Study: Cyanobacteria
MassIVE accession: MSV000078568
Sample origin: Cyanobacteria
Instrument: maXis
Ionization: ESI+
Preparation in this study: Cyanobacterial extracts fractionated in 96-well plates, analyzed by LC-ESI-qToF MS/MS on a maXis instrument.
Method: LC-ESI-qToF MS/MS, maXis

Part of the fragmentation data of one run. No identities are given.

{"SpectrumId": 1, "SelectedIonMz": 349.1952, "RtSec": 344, "peaks": [[65.981, 2], [127.071, 2], [133.104, 3], [145.032, 2], [157.105, 2], [165.134, 2], [167.003, 3], [173.134, 2], [195.050, 2], [220.131, 2], [235.166, 2], [239.942, 2], [251.161, 2], [260.147, 2], [267.212, 3], [269.161, 2], [272.223, 3], [276.099, 3], [280.918, 2], [286.689, 2], [287.117, 3], [331.235, 3], [331.263, 2], [332.257, 2], [333.089, 3], [347.216, 14], [347.257, 2], [349.199, 100]]}

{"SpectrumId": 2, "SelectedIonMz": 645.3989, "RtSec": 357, "peaks": [[123.004, 6], [170.159, 6], [205.120, 6], [206.123, 9], [207.098, 41], [221.119, 6], [233.076, 7], [233.113, 10], [247.133, 13], [275.193, 6], [277.225, 6], [289.188, 7], [317.211, 17], [318.214, 8], [323.223, 10], [327.183, 9], [329.197, 8], [333.169, 10], [334.209, 6], [335.219, 100], [336.223, 21], [345.196, 14], [346.211, 9], [369.193, 10], [470.869, 6], [558.259, 6], [564.838, 6], [643.334, 6]]}

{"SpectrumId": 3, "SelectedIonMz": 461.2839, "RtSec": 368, "peaks": [[134.035, 3], [139.094, 3], [235.129, 9], [236.134, 3], [241.077, 4], [252.097, 3], [253.138, 5], [256.863, 3], [261.146, 3], [279.122, 3], [283.047, 3], [297.131, 13], [343.001, 3], [343.193, 3], [345.237, 10], [347.248, 3], [394.850, 3], [399.286, 100], [399.359, 3], [400.288, 25], [401.195, 3], [401.292, 8], [417.296, 16], [418.304, 6], [430.723, 4], [434.856, 3], [435.296, 3], [461.288, 57]]}

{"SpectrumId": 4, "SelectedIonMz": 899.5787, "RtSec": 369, "peaks": [[72.914, 9], [221.115, 10], [235.131, 16], [236.131, 19], [288.930, 10], [297.132, 15], [302.123, 9], [345.242, 8], [363.745, 10], [369.175, 8], [383.297, 8], [389.250, 8], [391.134, 9], [398.156, 9], [399.284, 57], [400.291, 21], [401.292, 12], [417.296, 13], [461.285, 100], [462.289, 36], [463.288, 12], [463.298, 10], [502.305, 8], [553.752, 8], [644.745, 8], [809.053, 9], [881.261, 8], [899.582, 15]]}

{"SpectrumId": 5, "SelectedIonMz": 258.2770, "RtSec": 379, "peaks": [[84.104, 4], [100.046, 4], [105.003, 4], [105.073, 6], [117.095, 4], [141.040, 4], [141.130, 6], [155.155, 4], [167.194, 4], [181.120, 5], [184.095, 4], [187.942, 5], [194.062, 5], [197.141, 4], [198.025, 4], [206.977, 4], [214.064, 5], [220.069, 4], [229.073, 4], [239.181, 4], [240.101, 7], [240.267, 5], [245.069, 4], [253.148, 4], [256.146, 4], [256.269, 6], [256.301, 37], [258.279, 100]]}

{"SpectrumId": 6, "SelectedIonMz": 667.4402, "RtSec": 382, "peaks": [[155.038, 11], [209.082, 12], [239.095, 82], [240.097, 20], [245.105, 12], [253.112, 10], [257.105, 90], [258.106, 15], [261.131, 9], [267.129, 10], [275.118, 38], [285.138, 13], [288.129, 9], [292.971, 10], [335.189, 90], [336.196, 13], [341.187, 11], [353.201, 100], [354.204, 18], [359.214, 15], [369.194, 13], [371.210, 69], [372.222, 25], [393.189, 10], [439.234, 28], [441.239, 9], [535.325, 17], [536.340, 13]]}

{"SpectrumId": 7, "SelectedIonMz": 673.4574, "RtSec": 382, "peaks": [[140.144, 5], [147.017, 5], [173.053, 8], [189.035, 5], [191.067, 18], [231.101, 8], [235.128, 12], [243.094, 7], [245.112, 18], [257.114, 9], [258.122, 5], [261.097, 8], [271.124, 8], [272.138, 4], [285.149, 6], [302.090, 5], [335.205, 5], [337.235, 24], [341.209, 10], [358.147, 5], [358.207, 5], [359.219, 100], [360.218, 27], [361.235, 14], [362.234, 9], [416.173, 5], [527.314, 7], [559.325, 4]]}

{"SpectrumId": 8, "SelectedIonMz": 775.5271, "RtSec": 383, "peaks": [[235.131, 32], [236.131, 5], [275.197, 6], [297.130, 5], [299.887, 4], [314.672, 4], [337.235, 19], [338.238, 6], [339.252, 4], [341.180, 5], [345.244, 16], [346.239, 4], [355.252, 4], [391.190, 4], [394.449, 4], [399.288, 49], [400.291, 19], [401.301, 4], [417.302, 7], [419.008, 4], [459.277, 4], [461.225, 4], [461.288, 100], [462.289, 23], [463.287, 12], [720.080, 4], [740.178, 4], [772.492, 6]]}

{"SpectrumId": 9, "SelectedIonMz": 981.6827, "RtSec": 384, "peaks": [[239.094, 73], [243.094, 12], [245.109, 15], [257.106, 73], [269.103, 12], [271.123, 13], [273.100, 22], [275.116, 55], [335.187, 87], [336.195, 24], [351.184, 14], [353.202, 83], [359.220, 31], [369.198, 14], [371.209, 65], [372.210, 14], [373.218, 17], [439.238, 40], [440.243, 20], [535.330, 77], [536.335, 24], [631.419, 14], [665.422, 12], [667.447, 100], [668.451, 60], [669.449, 17], [670.450, 14], [673.445, 28]]}

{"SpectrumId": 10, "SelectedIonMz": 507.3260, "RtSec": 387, "peaks": [[91.080, 7], [100.948, 8], [142.058, 11], [145.109, 7], [159.120, 7], [191.043, 6], [193.087, 6], [193.856, 7], [195.011, 6], [195.080, 6], [199.017, 6], [233.085, 6], [257.107, 6], [261.194, 8], [301.128, 6], [319.224, 6], [322.819, 6], [331.227, 7], [335.194, 10], [371.224, 7], [400.367, 7], [420.267, 6], [421.205, 9], [425.970, 8], [463.255, 6], [484.133, 6], [491.239, 6], [507.328, 100]]}

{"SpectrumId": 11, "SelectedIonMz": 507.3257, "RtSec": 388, "peaks": [[109.101, 7], [112.046, 6], [135.077, 6], [140.035, 6], [147.048, 6], [155.108, 5], [166.926, 7], [194.090, 6], [213.081, 6], [245.112, 8], [246.870, 8], [272.233, 6], [303.953, 6], [321.170, 7], [340.680, 6], [340.841, 6], [369.011, 6], [381.181, 5], [422.221, 8], [437.292, 6], [448.986, 7], [463.316, 6], [465.319, 6], [469.363, 7], [491.260, 6], [497.295, 7], [499.717, 6], [507.327, 100]]}

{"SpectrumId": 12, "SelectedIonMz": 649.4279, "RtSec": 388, "peaks": [[110.859, 4], [121.954, 3], [147.809, 3], [149.093, 6], [155.108, 3], [177.122, 11], [178.126, 3], [235.130, 23], [236.138, 3], [245.084, 3], [249.167, 3], [301.132, 3], [319.224, 3], [335.190, 7], [335.218, 4], [337.235, 100], [338.240, 20], [348.193, 4], [351.168, 3], [353.201, 15], [354.208, 3], [363.215, 3], [371.204, 5], [372.220, 3], [491.324, 3], [507.282, 6], [508.312, 3], [632.429, 4]]}

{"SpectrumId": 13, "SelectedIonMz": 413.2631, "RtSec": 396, "peaks": [[131.988, 10], [159.115, 11], [161.129, 12], [167.042, 9], [173.116, 12], [207.100, 76], [211.065, 10], [212.076, 11], [215.176, 10], [217.094, 11], [217.183, 10], [223.097, 10], [229.073, 14], [231.163, 12], [235.128, 11], [242.167, 9], [296.134, 11], [315.201, 9], [317.222, 10], [319.224, 16], [327.741, 11], [336.898, 11], [337.233, 100], [338.238, 22], [380.299, 11], [395.303, 14], [411.289, 9], [413.268, 36]]}

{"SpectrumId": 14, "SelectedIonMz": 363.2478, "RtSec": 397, "peaks": [[109.101, 4], [139.076, 4], [158.019, 5], [181.096, 5], [193.079, 5], [211.066, 6], [217.141, 4], [227.978, 4], [229.075, 5], [230.087, 4], [233.082, 4], [243.299, 4], [248.166, 4], [257.199, 4], [262.184, 7], [275.210, 4], [283.174, 4], [284.177, 4], [286.327, 5], [302.065, 4], [315.191, 15], [316.191, 4], [327.226, 4], [347.268, 4], [353.200, 6], [361.154, 5], [361.234, 24], [363.249, 100]]}

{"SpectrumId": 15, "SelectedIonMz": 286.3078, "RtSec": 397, "peaks": [[125.095, 6], [129.970, 6], [130.045, 8], [133.097, 6], [142.080, 7], [147.084, 6], [169.199, 6], [211.079, 5], [215.175, 8], [225.159, 6], [229.078, 6], [229.170, 6], [240.207, 6], [247.086, 7], [268.296, 7], [269.200, 7], [284.284, 7], [284.330, 6], [286.309, 100]]}

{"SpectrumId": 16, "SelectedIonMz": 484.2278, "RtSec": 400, "peaks": [[100.110, 7], [102.063, 11], [158.117, 10], [165.085, 9], [171.030, 11], [175.138, 7], [181.107, 9], [186.150, 17], [203.058, 8], [214.142, 7], [239.175, 7], [251.059, 9], [269.096, 8], [271.134, 10], [273.097, 12], [279.233, 9], [309.062, 7], [331.010, 7], [334.863, 8], [336.187, 8], [359.201, 7], [387.106, 8], [425.441, 9], [444.283, 8], [481.471, 7], [482.227, 9], [482.327, 7], [484.228, 100]]}

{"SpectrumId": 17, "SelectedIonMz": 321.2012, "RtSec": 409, "peaks": [[113.095, 3], [128.001, 4], [133.097, 4], [147.115, 4], [163.139, 4], [171.113, 4], [176.156, 4], [189.127, 4], [191.176, 5], [240.979, 4], [242.889, 4], [249.126, 5], [254.982, 3], [258.039, 5], [273.182, 4], [279.149, 4], [280.035, 4], [283.178, 4], [285.228, 4], [298.918, 5], [301.214, 4], [303.182, 6], [303.220, 7], [308.289, 4], [319.157, 5], [319.169, 4], [319.222, 49], [321.203, 100]]}

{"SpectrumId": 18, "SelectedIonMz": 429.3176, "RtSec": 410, "peaks": [[93.070, 8], [95.084, 8], [109.099, 8], [122.101, 7], [145.022, 7], [158.866, 8], [162.936, 10], [201.046, 8], [203.100, 7], [217.167, 7], [226.949, 13], [251.181, 7], [273.180, 7], [297.254, 7], [311.283, 7], [318.073, 9], [349.124, 8], [351.256, 13], [354.189, 7], [363.246, 8], [373.120, 8], [382.208, 8], [394.308, 9], [409.324, 12], [411.335, 11], [412.323, 7], [416.979, 7], [429.318, 100]]}

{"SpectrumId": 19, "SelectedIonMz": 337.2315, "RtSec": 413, "peaks": [[109.099, 12], [111.089, 11], [123.120, 11], [151.085, 10], [163.144, 9], [165.088, 10], [177.123, 15], [179.065, 24], [189.054, 10], [206.088, 10], [207.098, 94], [208.104, 12], [235.127, 19], [251.059, 9], [256.175, 10], [264.204, 10], [265.130, 10], [272.157, 9], [285.171, 11], [289.188, 10], [289.215, 10], [296.256, 15], [297.241, 10], [300.276, 9], [316.138, 11], [319.224, 13], [335.254, 13], [337.233, 100]]}

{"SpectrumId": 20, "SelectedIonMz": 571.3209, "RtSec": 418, "peaks": [[121.065, 5], [185.117, 4], [214.096, 4], [225.073, 3], [251.128, 3], [258.282, 3], [269.076, 3], [270.314, 7], [271.322, 6], [274.909, 4], [297.149, 3], [307.147, 3], [309.265, 3], [353.213, 3], [423.136, 3], [423.259, 5], [431.790, 4], [458.206, 3], [465.232, 3], [473.525, 4], [511.334, 4], [525.159, 7], [525.258, 4], [551.250, 3], [551.544, 4], [561.975, 5], [569.349, 3], [571.323, 100]]}

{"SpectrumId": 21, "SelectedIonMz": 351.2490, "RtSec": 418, "peaks": [[135.075, 6], [135.123, 10], [137.022, 6], [163.110, 7], [164.115, 6], [168.109, 6], [223.061, 6], [235.130, 35], [236.135, 11], [257.106, 7], [263.158, 7], [264.169, 8], [267.062, 7], [271.242, 7], [275.243, 7], [278.219, 6], [293.250, 7], [310.270, 6], [313.260, 6], [319.139, 6], [320.884, 6], [331.880, 7], [333.150, 6], [342.150, 6], [349.174, 100], [349.233, 11], [349.273, 6], [351.249, 25]]}

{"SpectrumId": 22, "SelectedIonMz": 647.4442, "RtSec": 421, "peaks": [[200.962, 7], [207.132, 7], [211.098, 7], [217.115, 6], [226.952, 6], [229.146, 7], [284.127, 6], [319.221, 7], [331.235, 6], [335.219, 100], [336.030, 8], [336.219, 15], [337.235, 9], [339.256, 11], [350.995, 7], [351.197, 7], [405.843, 6], [423.243, 7], [441.213, 7], [466.165, 6], [471.215, 7], [484.182, 8], [537.273, 8], [547.317, 7], [557.196, 8], [591.609, 8], [608.395, 6], [608.994, 6]]}

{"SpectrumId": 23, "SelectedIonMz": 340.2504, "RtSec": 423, "peaks": [[109.095, 35], [151.021, 31], [187.116, 32], [203.175, 35], [207.103, 31], [208.104, 31], [228.081, 36], [241.152, 33], [253.149, 64], [288.103, 36], [288.934, 31], [300.190, 41], [302.134, 32], [303.270, 30], [315.155, 46], [321.259, 36], [323.199, 36], [331.398, 30], [338.310, 30], [340.255, 100]]}

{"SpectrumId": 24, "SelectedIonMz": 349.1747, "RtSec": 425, "peaks": [[138.101, 5], [141.085, 6], [142.049, 6], [161.089, 6], [177.122, 5], [181.120, 5], [183.138, 5], [190.139, 6], [191.137, 13], [192.151, 5], [195.099, 11], [205.083, 5], [208.147, 5], [209.107, 6], [209.153, 5], [220.037, 5], [220.932, 6], [236.141, 6], [249.108, 8], [249.224, 5], [301.903, 5], [302.121, 6], [302.887, 5], [317.237, 5], [320.894, 9], [340.125, 5], [347.220, 6], [349.179, 100]]}

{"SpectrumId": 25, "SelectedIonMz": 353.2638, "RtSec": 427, "peaks": [[104.073, 6], [109.103, 8], [124.968, 5], [155.103, 6], [158.942, 7], [191.139, 5], [203.181, 6], [226.955, 6], [235.122, 7], [277.183, 7], [282.907, 5], [299.917, 9], [305.200, 7], [305.256, 7], [333.841, 6], [351.181, 9], [351.220, 23], [351.254, 5], [353.266, 100]]}

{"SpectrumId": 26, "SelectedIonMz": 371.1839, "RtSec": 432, "peaks": [[137.958, 8], [155.064, 7], [155.183, 10], [162.134, 6], [173.069, 6], [177.124, 11], [179.066, 13], [183.105, 6], [193.087, 7], [196.203, 6], [213.098, 5], [214.014, 6], [214.927, 6], [221.077, 8], [229.081, 7], [235.202, 6], [237.151, 6], [245.115, 7], [259.281, 6], [275.200, 5], [291.939, 10], [301.045, 8], [353.348, 6], [355.218, 6], [369.141, 10], [369.229, 11], [369.306, 6], [371.185, 100]]}

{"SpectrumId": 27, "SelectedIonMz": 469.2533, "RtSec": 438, "peaks": [[134.103, 6], [149.128, 6], [161.129, 7], [162.139, 7], [178.178, 6], [205.026, 6], [205.160, 8], [221.071, 7], [227.054, 6], [255.134, 7], [255.239, 7], [257.116, 6], [267.211, 8], [285.218, 18], [293.857, 7], [305.228, 7], [349.216, 7], [374.873, 7], [390.670, 7], [392.044, 8], [409.229, 12], [429.189, 7], [451.325, 7], [466.532, 18], [467.110, 6], [467.303, 8], [467.537, 13], [469.258, 100]]}

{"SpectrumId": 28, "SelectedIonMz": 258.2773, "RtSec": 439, "peaks": [[109.099, 10], [122.912, 5], [129.062, 5], [136.002, 6], [141.170, 5], [149.064, 6], [152.150, 5], [156.801, 5], [161.061, 5], [176.130, 5], [178.979, 5], [201.098, 5], [202.092, 5], [208.064, 6], [208.144, 5], [212.929, 6], [219.143, 6], [220.125, 5], [228.117, 6], [230.054, 5], [236.942, 6], [237.013, 5], [252.730, 6], [252.983, 6], [254.940, 6], [256.130, 5], [256.261, 13], [258.278, 100]]}

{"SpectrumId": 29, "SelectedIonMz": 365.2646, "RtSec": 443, "peaks": [[135.079, 8], [149.091, 80], [150.094, 10], [179.069, 20], [208.148, 9], [221.157, 8], [222.155, 15], [223.133, 9], [235.136, 12], [250.186, 9], [251.159, 15], [255.026, 9], [263.160, 11], [266.188, 8], [267.187, 10], [281.171, 8], [283.094, 8], [283.147, 10], [307.272, 9], [320.264, 21], [331.158, 8], [331.227, 11], [346.294, 8], [347.255, 27], [348.267, 11], [362.180, 10], [363.245, 23], [365.264, 100]]}

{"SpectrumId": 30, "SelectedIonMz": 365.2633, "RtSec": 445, "peaks": [[149.092, 18], [186.925, 5], [193.081, 4], [222.157, 6], [225.187, 4], [226.948, 6], [237.146, 6], [238.151, 4], [251.160, 8], [258.906, 5], [259.153, 5], [262.155, 7], [263.160, 56], [264.163, 16], [277.178, 6], [289.253, 5], [291.205, 5], [307.261, 8], [320.275, 5], [324.282, 7], [331.185, 5], [331.412, 6], [332.261, 4], [347.255, 13], [348.254, 10], [363.161, 8], [363.214, 7], [365.266, 100]]}

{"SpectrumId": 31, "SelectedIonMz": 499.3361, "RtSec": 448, "peaks": [[137.132, 7], [176.151, 6], [197.226, 6], [220.938, 6], [226.946, 12], [227.035, 6], [252.100, 7], [301.992, 7], [307.262, 6], [338.214, 6], [358.145, 6], [369.247, 10], [379.235, 7], [384.270, 9], [397.798, 6], [433.139, 7], [439.279, 18], [439.354, 6], [440.282, 7], [457.259, 7], [459.341, 10], [464.738, 7], [479.343, 6], [481.326, 7], [482.374, 9], [496.313, 6], [497.367, 7], [499.337, 100]]}

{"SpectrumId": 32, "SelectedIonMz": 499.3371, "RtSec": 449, "peaks": [[111.085, 8], [140.044, 6], [226.952, 9], [236.994, 8], [255.010, 6], [260.892, 8], [271.094, 8], [286.287, 8], [313.186, 7], [362.922, 6], [405.056, 9], [415.356, 6], [429.266, 7], [433.056, 6], [433.204, 6], [436.946, 7], [439.281, 14], [440.293, 15], [441.325, 9], [452.039, 8], [455.155, 6], [459.349, 7], [469.155, 7], [471.550, 6], [497.134, 6], [497.309, 11], [497.482, 6], [499.337, 100]]}

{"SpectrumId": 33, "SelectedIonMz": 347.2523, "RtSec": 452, "peaks": [[123.079, 5], [145.105, 6], [179.074, 5], [215.104, 4], [216.121, 4], [220.141, 6], [221.128, 9], [261.152, 7], [264.013, 5], [267.163, 6], [275.160, 4], [277.171, 5], [278.893, 4], [282.903, 5], [287.150, 5], [287.734, 4], [289.249, 4], [296.154, 5], [303.189, 5], [303.229, 5], [305.983, 5], [330.977, 4], [331.259, 7], [345.155, 5], [345.197, 6], [345.239, 8], [345.279, 4], [347.255, 100]]}

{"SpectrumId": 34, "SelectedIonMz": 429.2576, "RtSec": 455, "peaks": [[52.906, 5], [145.104, 4], [147.079, 4], [158.962, 4], [159.115, 5], [177.122, 4], [187.080, 5], [203.797, 4], [209.900, 4], [226.951, 17], [227.947, 4], [238.044, 5], [242.291, 5], [249.950, 5], [258.148, 5], [260.099, 5], [261.227, 5], [285.198, 6], [295.149, 5], [312.180, 4], [321.191, 4], [323.897, 6], [349.945, 4], [407.284, 6], [408.711, 5], [412.724, 5], [427.342, 5], [429.262, 100]]}

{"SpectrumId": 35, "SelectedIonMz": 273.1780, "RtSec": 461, "peaks": [[95.084, 8], [98.102, 6], [117.064, 7], [151.074, 9], [159.139, 6], [168.075, 7], [173.121, 8], [193.084, 7], [211.207, 6], [212.211, 6], [223.900, 6], [229.214, 21], [230.218, 24], [231.222, 14], [248.227, 5], [249.234, 7], [266.197, 10], [268.769, 9], [271.283, 6], [271.320, 7], [273.179, 100]]}

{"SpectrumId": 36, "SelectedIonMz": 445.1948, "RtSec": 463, "peaks": [[86.938, 8], [141.132, 8], [149.094, 8], [153.070, 9], [218.104, 9], [235.129, 9], [236.091, 8], [253.135, 11], [255.124, 8], [256.076, 8], [283.238, 8], [297.234, 9], [303.672, 10], [331.223, 8], [344.165, 8], [360.265, 8], [364.243, 8], [382.257, 9], [382.327, 8], [387.148, 11], [390.764, 8], [401.005, 10], [407.319, 8], [415.191, 9], [426.352, 9], [443.265, 13], [443.329, 16], [445.199, 100]]}

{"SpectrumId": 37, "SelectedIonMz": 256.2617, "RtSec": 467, "peaks": [[47.058, 2], [83.996, 2], [113.140, 2], [118.846, 2], [121.100, 2], [146.067, 2], [149.136, 2], [161.130, 2], [162.140, 2], [162.198, 2], [169.130, 2], [173.966, 2], [174.050, 2], [181.083, 2], [187.166, 2], [195.050, 2], [206.897, 2], [210.922, 2], [215.061, 2], [216.137, 2], [219.090, 2], [229.068, 2], [229.158, 2], [232.928, 2], [244.154, 2], [253.050, 2], [254.245, 2], [256.264, 100]]}

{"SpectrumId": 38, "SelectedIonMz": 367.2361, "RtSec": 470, "peaks": [[97.968, 8], [100.930, 10], [110.033, 8], [118.103, 11], [121.098, 10], [147.125, 10], [165.134, 8], [178.989, 8], [179.104, 9], [186.045, 9], [193.082, 9], [229.073, 8], [253.012, 9], [273.190, 8], [277.178, 8], [283.133, 13], [285.151, 10], [308.188, 10], [308.240, 10], [332.003, 12], [337.023, 8], [344.179, 10], [350.269, 11], [363.166, 10], [365.130, 9], [365.191, 9], [365.271, 12], [367.238, 100]]}

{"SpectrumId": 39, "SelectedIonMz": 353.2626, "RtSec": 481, "peaks": [[109.099, 8], [127.996, 10], [133.058, 8], [164.119, 10], [177.126, 8], [197.031, 8], [220.935, 11], [225.120, 8], [228.103, 8], [249.146, 48], [250.149, 16], [251.157, 8], [267.052, 8], [277.183, 9], [289.682, 9], [307.199, 12], [312.067, 8], [313.293, 8], [314.894, 9], [326.679, 8], [329.375, 9], [333.247, 10], [333.276, 13], [335.147, 9], [340.154, 9], [344.204, 11], [351.250, 28], [353.266, 100]]}

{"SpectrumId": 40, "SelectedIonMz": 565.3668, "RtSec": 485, "peaks": [[226.952, 6], [227.119, 6], [236.128, 6], [285.009, 6], [285.093, 7], [300.196, 7], [311.192, 6], [321.255, 7], [335.220, 6], [339.233, 7], [353.161, 6], [361.964, 6], [362.271, 6], [402.964, 6], [418.180, 6], [467.540, 6], [486.993, 7], [488.677, 6], [502.764, 6], [523.401, 12], [529.074, 7], [544.861, 6], [545.749, 7], [562.340, 16], [562.844, 7], [562.928, 8], [563.125, 6], [565.370, 100]]}

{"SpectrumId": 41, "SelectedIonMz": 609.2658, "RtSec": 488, "peaks": [[217.111, 9], [221.112, 14], [281.180, 8], [299.186, 11], [301.186, 8], [317.200, 8], [412.359, 9], [473.324, 8], [477.221, 19], [485.226, 20], [494.227, 8], [495.325, 12], [499.213, 11], [503.241, 10], [504.239, 7], [515.241, 8], [518.235, 8], [521.249, 11], [531.233, 13], [536.603, 8], [550.254, 27], [555.272, 8], [559.229, 10], [560.214, 10], [560.244, 12], [591.254, 10], [592.266, 9], [609.268, 100]]}

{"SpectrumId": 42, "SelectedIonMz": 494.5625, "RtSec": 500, "peaks": [[102.965, 3], [161.142, 3], [166.083, 4], [167.067, 3], [188.096, 3], [189.039, 3], [191.136, 3], [195.097, 3], [210.115, 3], [219.175, 3], [220.131, 3], [226.951, 3], [247.238, 3], [270.321, 3], [272.140, 3], [286.934, 3], [288.922, 8], [297.192, 3], [316.190, 3], [377.241, 3], [409.366, 3], [425.874, 3], [428.281, 3], [429.144, 5], [455.351, 5], [464.287, 4], [481.937, 3], [494.564, 100]]}

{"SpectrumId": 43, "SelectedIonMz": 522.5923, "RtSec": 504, "peaks": [[231.039, 3], [259.826, 3], [270.314, 5], [271.327, 3], [275.021, 3], [279.051, 3], [281.175, 4], [286.146, 3], [307.161, 3], [348.182, 4], [351.215, 4], [352.208, 3], [367.441, 3], [368.136, 3], [380.248, 3], [423.304, 3], [433.479, 3], [455.096, 3], [459.331, 3], [460.056, 3], [461.321, 3], [475.003, 3], [477.135, 3], [479.337, 6], [496.465, 3], [519.331, 3], [520.580, 3], [522.595, 100]]}

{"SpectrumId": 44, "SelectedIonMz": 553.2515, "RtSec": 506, "peaks": [[123.115, 3], [131.075, 3], [145.097, 3], [158.042, 3], [167.111, 3], [249.145, 4], [263.893, 3], [283.107, 3], [285.177, 3], [287.196, 3], [288.920, 3], [357.230, 3], [375.107, 3], [414.861, 3], [417.220, 3], [418.025, 3], [420.204, 5], [432.257, 3], [438.245, 3], [455.083, 3], [485.142, 3], [513.279, 4], [518.818, 3], [525.093, 3], [527.161, 3], [542.387, 3], [551.328, 3], [553.254, 100]]}

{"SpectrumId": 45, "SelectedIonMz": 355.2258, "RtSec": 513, "peaks": [[100.076, 5], [116.063, 5], [162.089, 5], [184.887, 5], [191.002, 5], [195.138, 5], [195.173, 5], [197.163, 5], [208.777, 5], [216.921, 5], [220.933, 13], [229.077, 6], [286.187, 5], [287.194, 6], [288.917, 15], [296.727, 6], [299.835, 6], [306.210, 7], [309.699, 5], [325.222, 6], [331.305, 7], [332.303, 5], [333.306, 5], [335.296, 17], [336.289, 5], [337.303, 5], [353.306, 11], [355.229, 100]]}

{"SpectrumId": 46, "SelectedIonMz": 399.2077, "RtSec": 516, "peaks": [[95.084, 2], [156.134, 1], [182.887, 1], [193.018, 1], [203.175, 1], [235.120, 2], [250.946, 1], [259.281, 1], [269.057, 1], [285.185, 1], [286.713, 2], [288.911, 1], [298.310, 1], [305.229, 1], [324.718, 1], [330.196, 1], [335.152, 1], [338.157, 2], [349.189, 2], [353.697, 1], [364.400, 2], [365.255, 2], [366.432, 1], [372.196, 2], [384.086, 1], [396.384, 2], [397.026, 2], [399.212, 100]]}

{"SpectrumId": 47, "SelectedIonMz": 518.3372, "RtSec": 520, "peaks": [[147.901, 26], [196.083, 29], [217.118, 26], [226.959, 35], [238.957, 37], [303.270, 37], [324.244, 49], [326.945, 33], [328.877, 25], [336.070, 37], [362.926, 22], [375.008, 43], [383.246, 31], [393.228, 26], [395.825, 34], [396.229, 35], [456.333, 26], [468.174, 32], [473.213, 36], [474.838, 34], [475.346, 43], [477.317, 22], [478.001, 27], [479.341, 25], [498.359, 29], [515.167, 30], [515.387, 100], [516.381, 83]]}

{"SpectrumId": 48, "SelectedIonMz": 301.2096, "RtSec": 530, "peaks": [[80.870, 1], [95.083, 2], [103.107, 1], [109.100, 1], [115.072, 1], [123.118, 1], [130.927, 1], [138.136, 1], [144.048, 1], [146.125, 1], [154.120, 1], [187.167, 1], [216.107, 1], [238.123, 1], [239.235, 3], [240.239, 6], [248.019, 1], [257.247, 14], [258.250, 32], [258.319, 1], [259.255, 6], [260.251, 1], [271.756, 1], [275.255, 1], [276.217, 1], [276.262, 6], [299.321, 1], [301.211, 100]]}

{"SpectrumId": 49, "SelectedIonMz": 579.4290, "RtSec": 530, "peaks": [[136.113, 4], [232.982, 4], [239.027, 4], [239.233, 4], [248.053, 3], [251.207, 5], [289.133, 4], [291.191, 6], [300.820, 5], [301.210, 76], [302.216, 17], [303.212, 3], [305.179, 3], [306.073, 4], [319.224, 4], [343.266, 3], [370.067, 4], [385.115, 3], [419.259, 3], [423.267, 3], [491.316, 4], [495.414, 4], [537.388, 4], [576.322, 6], [576.357, 5], [576.481, 3], [577.340, 3], [579.433, 100]]}

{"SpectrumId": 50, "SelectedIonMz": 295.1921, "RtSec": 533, "peaks": [[69.032, 6], [95.084, 7], [109.100, 7], [111.117, 7], [121.105, 6], [123.116, 8], [137.135, 5], [139.144, 5], [145.126, 5], [158.963, 7], [160.140, 6], [173.124, 7], [179.181, 6], [213.075, 6], [225.147, 7], [226.952, 5], [231.217, 5], [231.872, 5], [238.130, 6], [239.238, 18], [240.247, 5], [254.794, 5], [257.246, 100], [258.253, 7], [275.259, 39], [293.178, 5], [293.212, 10], [293.244, 8]]}

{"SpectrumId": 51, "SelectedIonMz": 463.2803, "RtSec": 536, "peaks": [[154.890, 14], [176.034, 17], [180.114, 14], [213.148, 19], [221.127, 17], [235.104, 15], [264.991, 15], [308.166, 14], [308.687, 15], [314.138, 14], [322.254, 19], [332.855, 21], [341.245, 16], [350.245, 15], [355.224, 17], [356.223, 14], [384.205, 15], [399.205, 14], [404.288, 14], [408.271, 14], [415.108, 15], [430.368, 16], [445.378, 14], [458.009, 16], [460.303, 15], [461.239, 14], [461.321, 25], [463.278, 100]]}
